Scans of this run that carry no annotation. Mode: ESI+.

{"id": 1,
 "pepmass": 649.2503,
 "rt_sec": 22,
 "msms": [[260.9246, 2], [299.1390, 14], [301.1180, 3], [319.1277, 2], [331.1283, 2], [344.9848, 2], [426.1465, 2], [427.1475, 4], [445.1639, 4], [484.8936, 2], [484.9400, 2], [513.2173, 3], [531.2186, 5], [589.2272, 2], [613.2227, 3], [631.2396, 21], [632.2393, 8], [649.2479, 100]]}

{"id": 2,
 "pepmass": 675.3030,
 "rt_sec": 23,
 "msms": [[268.9981, 11], [284.9729, 11], [346.9871, 12], [393.0952, 8], [433.0037, 5], [448.9817, 7], [451.0563, 6], [475.0952, 5], [510.9423, 10], [510.9894, 11], [511.1060, 6], [515.0060, 7], [533.0622, 9], [592.9979, 9], [593.2103, 8], [615.0622, 29], [615.2432, 21], [675.3003, 100]]}

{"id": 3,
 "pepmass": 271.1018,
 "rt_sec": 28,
 "msms": [[62.9844, 2], [106.9479, 2], [120.9689, 2], [128.0620, 2], [128.9512, 2], [143.0872, 4], [155.0842, 2], [170.1075, 4], [202.9730, 3], [211.0678, 3], [211.0885, 4], [226.9799, 2], [226.9933, 2], [235.1461, 5], [253.1545, 3], [254.1443, 4], [254.1761, 2], [271.1027, 100]]}

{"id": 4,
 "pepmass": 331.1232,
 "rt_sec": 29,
 "msms": [[104.9925, 96], [271.1019, 100], [331.1225, 77]]}

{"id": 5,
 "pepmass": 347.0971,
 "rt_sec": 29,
 "msms": [[120.9663, 100], [255.1168, 2], [283.1085, 4], [287.0764, 89], [315.1368, 5], [329.2103, 5], [347.0983, 91]]}

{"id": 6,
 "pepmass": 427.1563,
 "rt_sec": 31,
 "msms": [[214.1662, 2], [246.1559, 3], [320.2432, 4], [338.2555, 8], [355.2626, 10], [356.2657, 100], [373.2723, 6], [374.2761, 53], [392.2870, 10]]}

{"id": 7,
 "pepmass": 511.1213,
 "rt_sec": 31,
 "msms": [[97.0763, 1], [125.1045, 1], [285.1020, 2], [285.1423, 17], [369.0725, 2], [427.1402, 1], [433.2242, 1], [437.1947, 5], [449.1219, 3], [451.0572, 1], [451.0733, 3], [451.1371, 1], [451.2385, 22], [453.1622, 38], [453.2513, 2], [458.3286, 2], [494.3418, 1], [511.1230, 100]]}

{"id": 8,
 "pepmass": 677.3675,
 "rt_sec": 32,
 "msms": [[263.1740, 9], [291.1609, 5], [409.1616, 17], [425.1422, 19], [427.1490, 4], [431.2694, 6], [437.1912, 22], [438.1989, 10], [439.1937, 8], [451.2402, 100], [453.1667, 5], [545.2104, 4], [557.1662, 3], [615.1884, 4], [617.1687, 10], [617.2032, 4], [617.2454, 5], [677.3666, 50]]}

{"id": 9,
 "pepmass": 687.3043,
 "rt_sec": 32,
 "msms": [[301.1210, 2], [409.1609, 100], [425.1354, 9], [437.1920, 12], [687.3116, 11]]}

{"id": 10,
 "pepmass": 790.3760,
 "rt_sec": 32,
 "msms": [[105.0694, 4], [121.0626, 2], [267.1205, 8], [381.1590, 2], [387.1789, 100], [404.2054, 57], [790.3732, 30]]}

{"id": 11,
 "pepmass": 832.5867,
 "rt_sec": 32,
 "msms": [[355.2623, 24], [371.2543, 6], [373.2730, 46], [389.2671, 7], [391.2818, 6], [407.2767, 8], [424.3059, 25], [425.1362, 24], [426.1390, 20], [426.3215, 55], [445.2302, 10], [446.1259, 3], [446.2169, 5], [446.2435, 5], [772.3384, 5], [797.5586, 8], [815.5620, 100], [832.5869, 83]]}

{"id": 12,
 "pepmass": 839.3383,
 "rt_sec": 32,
 "msms": [[425.1352, 48], [431.2774, 3], [453.1662, 100], [839.3387, 12]]}

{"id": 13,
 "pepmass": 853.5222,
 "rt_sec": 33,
 "msms": [[437.1927, 69], [438.1967, 100], [439.1990, 66], [447.2477, 2], [453.1658, 3], [853.5286, 3]]}

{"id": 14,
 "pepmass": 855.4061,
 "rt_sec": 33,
 "msms": [[409.1611, 7], [425.1359, 40], [437.1921, 19], [438.1960, 26], [439.2013, 32], [440.2035, 24], [441.1382, 3], [441.1994, 13], [447.2467, 100], [449.2457, 2], [453.1658, 19], [454.1682, 2], [455.1715, 3], [469.1614, 23], [469.2316, 5], [855.4053, 84]]}

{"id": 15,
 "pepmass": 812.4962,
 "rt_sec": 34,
 "msms": [[267.1235, 3], [373.2758, 2], [387.1805, 36], [398.2392, 19], [404.2055, 22], [425.1351, 100], [426.1391, 98], [437.1888, 2], [453.1539, 3], [454.1718, 4], [455.1769, 2], [456.1650, 2], [812.4893, 30]]}

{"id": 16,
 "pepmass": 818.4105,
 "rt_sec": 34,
 "msms": [[119.0850, 10], [135.0795, 3], [267.1212, 3], [281.1374, 7], [387.1796, 32], [404.2057, 20], [415.2104, 100], [432.2369, 50], [818.4100, 25]]}

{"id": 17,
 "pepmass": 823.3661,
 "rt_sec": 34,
 "msms": [[409.1608, 28], [437.1922, 100], [823.3667, 27]]}

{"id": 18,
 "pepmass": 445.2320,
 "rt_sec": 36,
 "msms": [[58.8889, 1], [59.0630, 22], [194.1152, 1], [219.0694, 1], [224.1079, 1], [325.1091, 1], [385.1256, 1], [409.2890, 1], [427.3132, 1], [445.2325, 100]]}

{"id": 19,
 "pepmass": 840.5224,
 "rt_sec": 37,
 "msms": [[415.2107, 18], [425.1348, 27], [426.1388, 26], [432.2356, 12], [453.1667, 94], [454.1705, 100], [840.5274, 7]]}

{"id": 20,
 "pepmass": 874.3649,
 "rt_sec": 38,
 "msms": [[119.0863, 2], [281.1382, 1], [309.1438, 1], [415.2100, 17], [416.2200, 1], [417.2254, 1], [432.2366, 8], [442.2108, 1], [443.2057, 15], [459.1734, 3], [459.2474, 3], [460.1729, 2], [460.2504, 20], [569.2249, 1], [871.5372, 1], [871.6145, 1], [874.3624, 100]]}

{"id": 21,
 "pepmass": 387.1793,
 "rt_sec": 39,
 "msms": [[69.0360, 2], [83.0493, 3], [93.0711, 2], [105.0704, 80], [119.0490, 3], [119.0850, 2], [121.0647, 16], [133.0669, 4], [147.0632, 4], [175.0141, 36], [227.0444, 2], [231.0785, 7], [267.1251, 8], [275.0675, 11], [281.1021, 3], [331.1302, 100], [369.1681, 3], [369.2027, 3]]}

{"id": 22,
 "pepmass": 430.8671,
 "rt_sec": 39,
 "msms": [[105.0708, 4], [119.0859, 11], [120.0884, 4], [129.0562, 8], [133.0636, 100], [135.0822, 8], [197.1289, 4], [279.1227, 17], [280.1375, 4], [297.1355, 94], [377.2906, 8], [395.2927, 15], [413.1931, 14], [413.3079, 8], [414.2074, 13], [415.1901, 3], [415.2085, 22], [415.2273, 6]]}

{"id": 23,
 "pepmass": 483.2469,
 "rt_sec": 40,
 "msms": [[69.0467, 35], [119.0866, 14], [135.0850, 3], [281.1365, 4], [331.1346, 2], [332.1358, 3], [377.0974, 1], [388.1977, 2], [397.2002, 1], [412.3071, 2], [415.2123, 24], [423.2360, 3], [434.1675, 3], [466.1812, 19], [466.2467, 1], [466.3320, 3], [481.7422, 1], [483.2495, 100]]}

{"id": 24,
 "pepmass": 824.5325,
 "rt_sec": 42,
 "msms": [[119.0847, 3], [281.1364, 2], [409.1690, 6], [410.1701, 5], [415.2104, 42], [432.2369, 21], [437.1923, 81], [438.1960, 100], [824.5275, 9]]}

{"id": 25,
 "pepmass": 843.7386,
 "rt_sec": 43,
 "msms": [[119.0843, 6], [413.2010, 6], [415.2121, 43], [416.2034, 9], [429.1938, 7], [429.2375, 6], [429.2576, 14], [429.3040, 6], [430.2157, 9], [432.2404, 20], [433.2481, 5], [437.1930, 100], [453.1693, 38], [454.1784, 7], [455.1587, 5], [456.1752, 14], [457.1762, 9], [475.2656, 5]]}

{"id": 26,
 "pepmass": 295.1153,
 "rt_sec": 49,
 "msms": [[79.0549, 5], [105.0690, 10], [119.0846, 4], [127.0406, 11], [133.0651, 100], [161.1001, 7], [162.0975, 5], [165.0218, 4], [204.1034, 8], [205.0764, 8], [221.1161, 7], [222.1286, 8], [249.2233, 14], [253.0936, 4], [253.1494, 6], [277.2130, 36], [277.2348, 5], [278.1908, 6]]}

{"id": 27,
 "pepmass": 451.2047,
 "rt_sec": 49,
 "msms": [[165.0339, 2], [175.0170, 3], [181.0274, 1], [275.0647, 2], [313.1296, 1], [331.1291, 13], [369.1724, 1], [377.0874, 4], [377.1042, 3], [387.1968, 7], [395.0944, 14], [409.1712, 4], [410.1683, 3], [415.3076, 2], [416.3265, 2], [433.1521, 8], [434.1928, 3], [451.2036, 100]]}

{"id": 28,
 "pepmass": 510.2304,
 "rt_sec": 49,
 "msms": [[117.0113, 2], [175.0164, 3], [331.1297, 19], [377.0926, 7], [387.1825, 4], [387.1996, 7], [395.1011, 27], [433.1537, 11], [437.1415, 3], [439.3062, 2], [451.1615, 83], [457.3281, 4], [475.3468, 4], [475.4023, 2], [491.6564, 2], [493.2099, 100]]}

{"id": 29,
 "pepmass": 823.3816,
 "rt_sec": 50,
 "msms": [[409.1718, 25], [437.1929, 100], [438.1959, 2], [823.3790, 47]]}

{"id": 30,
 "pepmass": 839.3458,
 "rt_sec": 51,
 "msms": [[415.2110, 2], [416.2170, 3], [423.1597, 2], [424.1799, 4], [425.1456, 43], [437.1903, 2], [453.1655, 100], [454.1729, 4], [455.1653, 5], [839.3568, 44]]}

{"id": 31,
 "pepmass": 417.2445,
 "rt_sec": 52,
 "msms": [[91.0543, 2], [107.0849, 4], [108.0882, 2], [119.0851, 100], [120.0885, 69], [121.0917, 18], [133.0640, 5], [134.0680, 3], [135.0793, 15], [136.0831, 9], [137.0865, 4], [281.1361, 2], [282.1407, 5], [283.1436, 7], [343.1292, 3], [344.1331, 11], [399.2039, 4], [400.1989, 22]]}

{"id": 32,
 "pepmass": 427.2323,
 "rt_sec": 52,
 "msms": [[59.0626, 20], [119.0866, 2], [262.9777, 1], [269.1552, 1], [283.1741, 1], [284.1749, 1], [293.2485, 1], [344.9837, 1], [356.2666, 8], [363.3215, 1], [374.2770, 6], [392.2894, 1], [409.3056, 1], [410.3132, 4], [427.2318, 100]]}

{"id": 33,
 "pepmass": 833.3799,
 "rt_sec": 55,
 "msms": [[419.1813, 100], [437.1912, 29], [833.3884, 35]]}

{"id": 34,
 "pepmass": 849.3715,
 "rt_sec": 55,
 "msms": [[119.0849, 2], [415.2144, 7], [416.2150, 13], [417.2173, 13], [418.2242, 6], [433.2439, 4], [434.2357, 4], [435.1644, 100], [435.2393, 3], [437.1927, 71], [451.2132, 2], [453.1673, 9], [849.3798, 60]]}

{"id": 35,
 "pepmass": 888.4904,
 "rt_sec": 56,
 "msms": [[119.0851, 12], [261.1121, 21], [263.1276, 25], [397.2026, 9], [415.2118, 15], [432.2309, 6], [439.2468, 83], [456.2684, 6], [457.2582, 10], [473.2625, 7], [474.2818, 100], [888.4880, 58]]}

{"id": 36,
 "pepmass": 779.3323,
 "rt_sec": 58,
 "msms": [[365.1327, 79], [437.1911, 100], [779.3377, 43]]}

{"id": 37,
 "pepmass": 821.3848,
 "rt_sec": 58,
 "msms": [[407.1809, 91], [437.1922, 100], [453.1672, 4], [479.2377, 23], [821.3783, 65]]}

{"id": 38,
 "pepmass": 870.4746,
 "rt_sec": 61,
 "msms": [[119.0859, 12], [229.1229, 2], [261.1135, 24], [263.1282, 33], [365.1490, 2], [397.2052, 27], [414.2243, 23], [439.2476, 100], [454.1688, 3], [455.1818, 2], [455.2563, 3], [456.2732, 10], [457.2603, 5], [474.2870, 81], [527.2180, 2], [808.1794, 2], [810.2148, 6], [870.4724, 46]]}

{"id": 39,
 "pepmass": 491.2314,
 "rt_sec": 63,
 "msms": [[59.0624, 12], [133.0649, 1], [146.9790, 1], [280.1223, 1], [317.2438, 1], [387.1333, 1], [403.3622, 1], [409.1688, 1], [431.1902, 1], [431.2438, 1], [431.3593, 1], [432.2134, 5], [437.3361, 2], [455.3421, 3], [456.2580, 2], [473.3551, 5], [489.6891, 1], [491.2307, 100]]}

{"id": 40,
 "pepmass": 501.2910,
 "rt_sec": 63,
 "msms": [[59.0636, 7], [102.1319, 1], [119.0841, 4], [135.0803, 2], [301.1529, 1], [360.2586, 3], [415.1957, 1], [415.2152, 2], [419.1824, 13], [441.1135, 2], [441.2610, 2], [445.1400, 1], [456.2852, 2], [457.2625, 1], [483.2972, 2], [484.2307, 3], [484.3701, 2], [501.2936, 100]]}

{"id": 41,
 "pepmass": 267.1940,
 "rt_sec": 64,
 "msms": [[57.0703, 3], [80.9736, 6], [98.9844, 100], [105.0704, 4], [107.0874, 4], [155.0470, 23], [155.0755, 2], [164.9520, 22], [164.9758, 3], [182.9579, 4], [206.9948, 3], [207.1655, 5], [207.1824, 6], [211.1102, 30], [235.1707, 5], [249.1137, 2], [250.1788, 3], [250.1926, 6]]}

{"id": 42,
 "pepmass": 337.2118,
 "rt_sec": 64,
 "msms": [[59.0628, 92], [117.0734, 2], [119.0842, 4], [133.0647, 25], [144.0942, 4], [157.1042, 6], [159.1168, 13], [187.1109, 15], [216.9511, 2], [277.1374, 2], [277.1525, 5], [279.0983, 4], [337.2102, 100]]}

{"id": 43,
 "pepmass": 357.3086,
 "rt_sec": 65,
 "msms": [[58.8897, 6], [59.0623, 89], [129.0638, 6], [130.0686, 6], [227.0433, 17], [227.0567, 8], [228.0502, 24], [256.9713, 9], [275.1216, 6], [283.1030, 17], [284.1136, 49], [297.1244, 7], [322.2480, 10], [340.1770, 100], [340.2646, 7], [340.3414, 7], [341.0964, 8], [357.3073, 93]]}

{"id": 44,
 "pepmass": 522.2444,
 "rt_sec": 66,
 "msms": [[105.0702, 18], [119.0476, 4], [184.0732, 24], [185.0795, 9], [186.0789, 6], [265.1047, 9], [350.0608, 3], [385.1557, 7], [385.1700, 8], [393.0722, 6], [399.1364, 3], [449.1523, 12], [478.1123, 6], [479.2194, 4], [505.1788, 4], [505.2226, 100], [505.3099, 2], [522.2479, 69]]}

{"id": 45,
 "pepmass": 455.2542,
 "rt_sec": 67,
 "msms": [[59.0622, 36], [414.2644, 1], [455.2528, 100]]}

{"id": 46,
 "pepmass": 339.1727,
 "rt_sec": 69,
 "msms": [[59.0623, 11], [98.9755, 7], [114.9620, 7], [129.0718, 19], [147.1191, 6], [154.9352, 8], [158.9949, 15], [219.0177, 11], [221.1542, 6], [227.0454, 75], [227.0920, 6], [256.9650, 40], [274.9655, 7], [283.1069, 100], [321.1794, 7], [321.2141, 6], [321.2456, 17], [339.1726, 95]]}

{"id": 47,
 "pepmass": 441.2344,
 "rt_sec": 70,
 "msms": [[59.0620, 19], [89.0607, 10], [119.0865, 28], [133.0877, 7], [177.1206, 4], [283.1877, 13], [284.1852, 17], [305.2235, 6], [339.3216, 9], [383.3048, 16], [387.3414, 5], [405.3343, 5], [410.2199, 7], [423.1608, 5], [423.3423, 8], [424.3174, 5], [424.3413, 31], [441.2320, 100]]}

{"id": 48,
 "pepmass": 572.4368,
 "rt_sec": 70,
 "msms": [[89.0627, 1], [133.0866, 8], [177.1118, 3], [184.0728, 8], [185.0762, 3], [229.2223, 3], [257.1760, 1], [273.2405, 1], [415.2448, 3], [449.1737, 4], [461.0260, 2], [514.3321, 2], [537.3984, 5], [537.4295, 10], [555.3041, 6], [555.3962, 6], [555.4225, 19], [572.4385, 100]]}

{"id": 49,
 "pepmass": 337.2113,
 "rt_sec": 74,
 "msms": [[59.0624, 100], [133.0654, 7], [159.1156, 7], [187.1140, 6], [279.0923, 8], [337.2130, 59]]}

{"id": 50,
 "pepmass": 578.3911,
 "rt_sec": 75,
 "msms": [[104.1068, 2], [184.0728, 16], [502.3277, 7], [520.3395, 100], [578.3943, 15]]}

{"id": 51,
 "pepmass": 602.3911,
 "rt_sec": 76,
 "msms": [[184.0727, 14], [526.3269, 6], [544.3386, 100], [602.3928, 17]]}

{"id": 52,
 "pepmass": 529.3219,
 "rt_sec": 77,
 "msms": [[59.0621, 6], [86.1005, 1], [104.1134, 1], [146.9856, 2], [245.1309, 1], [381.3056, 2], [386.2839, 5], [388.2805, 4], [388.2961, 4], [457.2219, 3], [457.2444, 2], [469.1623, 12], [470.1932, 2], [483.2560, 4], [488.1301, 2], [511.3048, 2], [516.3055, 6], [529.3222, 100]]}

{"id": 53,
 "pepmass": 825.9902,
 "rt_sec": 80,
 "msms": [[104.1069, 7], [461.1960, 2], [483.2534, 22], [507.2472, 19], [520.3281, 2], [531.2535, 9], [542.3222, 97], [543.3386, 3], [544.3385, 3], [544.3658, 2], [558.3355, 2], [566.3203, 100], [567.3165, 4], [568.3372, 3], [590.3237, 31], [591.3270, 3], [722.2788, 3], [825.9820, 62]]}

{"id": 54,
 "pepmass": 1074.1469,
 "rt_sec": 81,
 "msms": [[104.1081, 2], [483.2477, 3], [518.3198, 2], [520.3455, 6], [521.3502, 2], [542.3257, 36], [543.3210, 12], [544.3326, 5], [545.3441, 2], [566.3232, 14], [567.3154, 4], [1037.6456, 2], [1061.6536, 48], [1062.6606, 37], [1063.6375, 2], [1063.6670, 3], [1063.6929, 2], [1074.1542, 100]]}

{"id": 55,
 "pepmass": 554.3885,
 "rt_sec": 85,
 "msms": [[184.0728, 41], [413.2676, 6], [478.3286, 3], [483.2480, 2], [496.3395, 100], [507.2508, 2], [542.3195, 7], [554.3930, 16]]}

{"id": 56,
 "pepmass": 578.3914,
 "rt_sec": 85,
 "msms": [[104.1075, 2], [184.0729, 11], [502.3288, 7], [520.3400, 100], [578.3929, 15]]}

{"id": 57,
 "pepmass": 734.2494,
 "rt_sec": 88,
 "msms": [[616.1780, 100], [638.1606, 2], [674.2287, 22], [734.2520, 17]]}

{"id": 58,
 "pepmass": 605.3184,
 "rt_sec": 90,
 "msms": [[59.0628, 5], [184.0735, 8], [317.1764, 3], [377.1284, 2], [529.3654, 2], [545.3157, 7], [545.3837, 2], [546.3539, 8], [547.3549, 80], [605.3167, 100]]}

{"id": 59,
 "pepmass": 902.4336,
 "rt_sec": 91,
 "msms": [[518.3159, 2], [616.1758, 100], [674.2268, 37], [902.4404, 22]]}

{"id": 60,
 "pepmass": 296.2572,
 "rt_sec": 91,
 "msms": [[121.0293, 3], [149.0231, 100], [205.0856, 16], [279.1593, 20], [296.2609, 2]]}

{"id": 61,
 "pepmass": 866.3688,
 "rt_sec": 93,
 "msms": [[459.2485, 3], [496.3384, 4], [518.3239, 13], [519.3225, 2], [521.1412, 3], [534.2933, 4], [594.1527, 4], [594.1816, 3], [638.1568, 65], [656.1788, 9], [806.3168, 2], [866.3627, 100]]}

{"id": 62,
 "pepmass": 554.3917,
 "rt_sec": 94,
 "msms": [[104.1070, 3], [184.0730, 15], [478.3289, 9], [496.3393, 100], [554.3924, 14]]}

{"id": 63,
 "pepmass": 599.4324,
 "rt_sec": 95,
 "msms": [[89.0579, 1], [104.1079, 18], [105.1149, 3], [126.0821, 1], [184.0730, 7], [219.1678, 3], [436.1851, 4], [496.3387, 14], [497.3297, 17], [497.3470, 3], [498.3421, 19], [498.3606, 7], [518.3298, 8], [537.2886, 24], [537.3055, 4], [582.2407, 19], [599.4395, 100]]}

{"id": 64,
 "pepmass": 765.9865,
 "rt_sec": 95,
 "msms": [[459.2480, 19], [518.3203, 100], [519.3251, 3], [765.9860, 24]]}

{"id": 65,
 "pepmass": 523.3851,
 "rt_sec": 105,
 "msms": [[86.0977, 3], [104.1076, 20], [105.1106, 6], [124.9997, 5], [184.0731, 100], [185.0759, 31], [258.1102, 3], [340.2918, 6], [446.2750, 3], [505.3484, 59], [521.6946, 6]]}

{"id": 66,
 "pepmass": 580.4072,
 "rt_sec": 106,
 "msms": [[104.1074, 2], [184.0728, 11], [504.3427, 7], [522.3550, 100], [580.4090, 15]]}

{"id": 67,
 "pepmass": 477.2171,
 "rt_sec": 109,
 "msms": [[117.0096, 5], [147.0208, 4], [159.0189, 2], [165.0314, 13], [183.0406, 22], [229.0024, 52], [271.0451, 2], [361.0938, 3], [379.1054, 12], [434.2420, 3], [435.1691, 100], [477.2107, 74]]}

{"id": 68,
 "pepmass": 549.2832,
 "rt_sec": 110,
 "msms": [[59.0623, 11], [184.0718, 5], [185.0748, 1], [228.9977, 1], [435.1691, 2], [437.1986, 2], [490.2332, 1], [491.2213, 1], [493.2201, 1], [519.2545, 1], [532.2792, 1], [547.5266, 1], [549.2867, 100]]}

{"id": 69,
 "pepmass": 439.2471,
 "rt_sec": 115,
 "msms": [[101.0248, 2], [107.0852, 2], [119.0877, 2], [133.0647, 4], [133.1005, 2], [135.0791, 7], [149.0921, 2], [159.1190, 4], [161.1319, 4], [199.1137, 2], [207.1013, 6], [263.1270, 5], [305.1822, 4], [319.1932, 50], [320.2017, 3], [337.2080, 2], [379.2170, 15], [439.2421, 100]]}

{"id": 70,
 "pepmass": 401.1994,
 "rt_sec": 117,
 "msms": [[59.0625, 1], [99.0850, 1], [281.1833, 1], [319.1929, 10], [341.0903, 4], [341.1836, 2], [360.2047, 1], [383.3554, 1], [401.1972, 100]]}

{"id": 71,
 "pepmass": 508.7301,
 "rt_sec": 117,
 "msms": [[104.1079, 30], [165.0272, 8], [184.0778, 17], [229.0038, 54], [367.2858, 27], [435.1622, 100], [435.1884, 29], [473.3451, 7], [473.3788, 7], [475.2693, 20], [491.2194, 21], [491.2366, 7], [491.2924, 31], [506.7675, 21]]}

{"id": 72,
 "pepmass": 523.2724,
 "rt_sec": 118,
 "msms": [[59.0628, 15], [104.1071, 24], [105.1109, 6], [124.9985, 8], [184.0722, 100], [185.0758, 25], [340.2942, 6], [446.2745, 5], [505.3472, 53], [506.2776, 4], [521.6833, 5], [523.2686, 80]]}

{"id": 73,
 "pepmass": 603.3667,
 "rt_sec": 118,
 "msms": [[101.0737, 2], [101.1100, 3], [184.0706, 3], [301.1383, 26], [325.2100, 100], [325.3558, 5], [451.2289, 4], [473.2675, 2], [517.1663, 2], [532.3276, 8], [543.2080, 6], [545.3159, 2], [547.3315, 2], [547.3728, 4], [559.2449, 8]]}

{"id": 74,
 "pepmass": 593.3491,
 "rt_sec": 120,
 "msms": [[59.0638, 13], [102.1290, 14], [103.0898, 11], [104.1057, 9], [315.1841, 9], [410.3555, 13], [435.1636, 25], [436.1604, 10], [474.2539, 38], [490.2465, 14], [492.2454, 11], [510.3434, 24], [510.3741, 30], [533.3326, 100], [533.3551, 17], [557.4558, 9], [558.4686, 18], [575.4749, 9]]}

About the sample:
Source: Mus musculus
Strain: C57BL/6
Treatment: control diet
Material: plasma
Time: 24 weeks of age
Data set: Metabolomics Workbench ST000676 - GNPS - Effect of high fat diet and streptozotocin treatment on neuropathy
